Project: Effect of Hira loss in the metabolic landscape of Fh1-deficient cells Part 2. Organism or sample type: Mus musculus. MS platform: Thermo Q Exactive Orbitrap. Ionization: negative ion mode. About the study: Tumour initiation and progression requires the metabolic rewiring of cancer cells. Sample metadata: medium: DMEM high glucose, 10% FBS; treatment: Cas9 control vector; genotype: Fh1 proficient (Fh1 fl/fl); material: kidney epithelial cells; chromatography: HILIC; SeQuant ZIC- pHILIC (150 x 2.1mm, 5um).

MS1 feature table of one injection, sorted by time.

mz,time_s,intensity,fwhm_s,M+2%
536.705,1093,2.0e5,9,-
522.755,1093,1.9e5,8,-
242.895,1093,1.8e5,11,-
604.674,1093,1.8e5,9,-
210.882,1093,1.7e5,10,-
318.865,1093,1.7e5,10,-
325.847,1093,1.6e5,9,-
430.740,1093,1.6e5,8,-
158.970,1093,1.5e5,13,-
182.910,1093,1.4e5,13,-
506.780,1093,1.4e5,9,-
544.737,1093,1.4e5,6,-
301.828,1093,1.3e5,6,-
680.651,1093,1.3e5,8,-
360.862,1093,1.3e5,8,-
137.996,1093,1.2e5,13,-
93.019,1093,1.1e5,6,-
560.710,1093,1.1e5,6,-
256.864,1093,1.1e5,13,-
134.970,1093,1.0e5,9,-
184.947,1093,1.0e5,9,-
101.960,1093,9.9e4,11,-
846.553,1093,9.2e4,15,-
634.624,1093,8.4e4,5,-
436.774,1094,9.8e5,8,-
141.974,1094,9.2e5,15,-
374.774,1094,7.2e5,9,-
398.818,1094,5.7e5,10,-
177.931,1094,5.6e5,10,-
156.913,1094,5.2e5,11,-
438.772,1094,3.4e5,8,-
100.965,1094,3.0e5,15,-
416.764,1094,2.9e5,10,-
196.926,1094,2.8e5,13,-
620.713,1094,2.6e5,6,-
536.730,1094,2.5e5,8,-
474.730,1094,2.5e5,8,-
376.772,1094,2.5e5,8,-
642.695,1094,2.2e5,10,-
582.693,1094,2.2e5,8,-
240.857,1094,2.1e5,9,-
596.669,1094,2.0e5,9,-
144.954,1094,1.9e5,13,-
400.816,1094,1.5e5,8,-
702.633,1094,1.4e5,6,-
658.669,1094,1.3e5,8,-
179.930,1094,1.3e5,9,-
142.051,1094,1.2e5,87,-
620.649,1094,1.2e5,6,-
718.607,1094,1.1e5,8,-
203.908,1094,1.0e5,9,-
538.729,1094,9.9e4,8,-
116.965,1095,2.0e5,13,-
512.685,1095,1.4e5,8,-
118.964,1097,2.7e5,14,-
190.892,1097,9.9e4,13,-
266.011,1098,9.0e4,11,-
219.164,1099,9.2e4,20,-
99.045,1101,1.2e5,49,-
156.939,1101,9.2e4,6,-
83.025,1103,8.3e4,13,-
96.970,1104,1.1e6,25,-
121.030,1108,1.1e6,15,-
554.755,1108,1.8e5,16,-
440.803,1108,8.6e4,13,-
692.667,1108,8.2e4,9,-
112.052,1112,3.7e5,101,-
432.816,1113,4.9e5,22,-
472.809,1113,1.7e5,22,-
538.780,1113,1.5e5,19,-
424.829,1113,9.6e4,18,-
660.720,1113,8.8e4,17,-
594.748,1113,8.5e4,19,-
73.030,1115,7.3e5,25,-
516.800,1115,9.6e4,23,-
73.030,1125,7.1e5,22,-
111.020,1125,1.7e5,53,-
106.041,1125,1.2e5,10,-
83.025,1125,1.2e5,11,-
280.882,1125,1.2e5,38,-
240.890,1125,1.1e5,55,-
386.847,1125,9.6e4,33,-
98.025,1127,6.5e5,8,-
452.820,1127,8.9e4,28,-
117.019,1129,4.6e5,13,-
346.855,1131,9.6e4,40,-
128.035,1132,9.0e5,39,-
370.873,1132,9.4e4,57,-
330.881,1134,1.0e5,59,-
350.870,1137,1.1e6,5,-
178.934,1137,1.0e6,5,-
400.868,1137,1.0e6,5,-
416.842,1137,1.0e6,5,-
182.931,1137,8.6e5,5,-
80.012,1137,6.9e5,5,-
138.942,1137,6.1e5,5,-
206.950,1137,5.8e5,5,-
268.925,1137,5.5e5,5,-
84.009,1137,5.3e5,30,-
140.978,1137,4.8e5,5,-
220.887,1137,4.4e5,5,-
456.835,1137,3.9e5,5,-
272.922,1137,3.4e5,5,-
194.906,1137,3.0e5,17,-
312.915,1137,2.8e5,5,-
522.806,1137,2.8e5,5,-
440.861,1137,2.7e5,5,-
200.942,1137,2.5e5,5,-
103.999,1137,2.4e5,5,-
72.970,1137,2.1e5,5,-
105.936,1137,2.0e5,5,-
99.926,1137,2.0e5,5,-
506.832,1137,1.9e5,5,-
408.855,1137,1.9e5,6,-
117.929,1137,1.9e5,5,-
206.911,1137,1.7e5,5,-
355.873,1137,1.6e5,6,-
171.960,1137,1.5e5,5,-
246.904,1137,1.5e5,6,-
124.002,1137,1.4e5,5,-
562.799,1137,1.3e5,9,-
375.869,1137,1.2e5,10,-
146.966,1137,1.1e5,45,-
270.943,1137,1.1e5,5,-
202.953,1137,1.1e5,9,-
312.875,1137,1.0e5,5,-
363.860,1137,9.8e4,9,-
172.958,1137,8.6e4,5,-
304.870,1137,8.5e4,5,-
114.934,1137,8.2e4,5,-
98.025,1139,7.2e5,19,-
117.019,1143,4.8e5,30,-
264.908,1145,1.8e5,73,-
83.025,1147,1.2e5,6,-
98.025,1152,6.8e5,14,-
224.916,1153,2.5e5,103,-
78.959,1153,9.9e4,107,-
128.035,1159,9.3e5,37,-
84.009,1159,5.0e5,13,-
140.966,1162,1.0e5,142,-
73.030,1165,6.9e5,39,-
246.930,1165,1.1e5,136,-
117.019,1166,4.5e5,10,-
93.001,1166,2.5e5,106,-
338.989,1166,8.8e4,152,-
158.944,1167,2.1e5,274,-
106.041,1167,1.1e5,14,-
222.915,1167,1.0e5,142,-
98.025,1168,7.0e5,21,-
200.958,1168,1.4e5,178,-
121.051,1171,8.4e4,105,-
94.993,1172,9.4e5,72,-
100.986,1174,7.4e5,8,-
180.958,1175,1.3e5,157,-
117.019,1176,4.3e5,8,-
128.035,1179,9.0e5,9,-
266.929,1180,1.3e5,168,-
98.025,1181,7.5e5,6,-
73.030,1181,7.1e5,17,-
117.019,1183,4.3e5,5,-
117.019,1188,4.5e5,12,-
128.035,1190,9.7e5,28,-
90.971,1194,2.9e5,93,-
106.041,1194,1.4e5,5,-
101.024,1197,3.6e5,119,-
100.986,1198,1.0e6,88,-
143.916,1198,2.3e5,22,-
400.868,1198,1.1e5,8,-
117.019,1202,4.7e5,9,-
101.024,1202,3.4e5,5,-
73.030,1203,7.3e5,23,-
98.025,1208,7.6e5,24,-
89.025,1209,9.8e5,231,-
156.943,1209,1.5e5,146,-
74.994,1209,1.2e5,146,-
117.019,1216,4.7e5,13,-
78.959,1218,8.5e4,10,-
128.035,1221,9.7e5,22,-
83.025,1221,1.1e5,8,-
156.949,1221,9.3e4,108,-
132.057,1227,9.2e4,9,-
120.972,1228,2.3e5,179,-
78.959,1228,8.3e4,138,-
117.019,1230,4.6e5,5,-
90.971,1230,3.1e5,33,-
98.025,1233,7.8e5,28,-
134.986,1233,1.0e5,135,-
117.019,1236,4.8e5,6,-
91.040,1240,3.6e5,202,-
111.020,1240,1.7e5,174,-
114.952,1240,9.7e4,128,-
98.025,1241,7.6e5,8,-
191.020,1241,3.4e5,84,-
128.035,1242,9.8e5,20,-
73.030,1242,7.0e5,19,-
85.030,1242,4.5e5,75,-
101.024,1242,3.7e5,84,-
224.166,1242,9.3e4,47,-
117.019,1244,4.9e5,15,-
102.056,1244,3.1e5,206,-
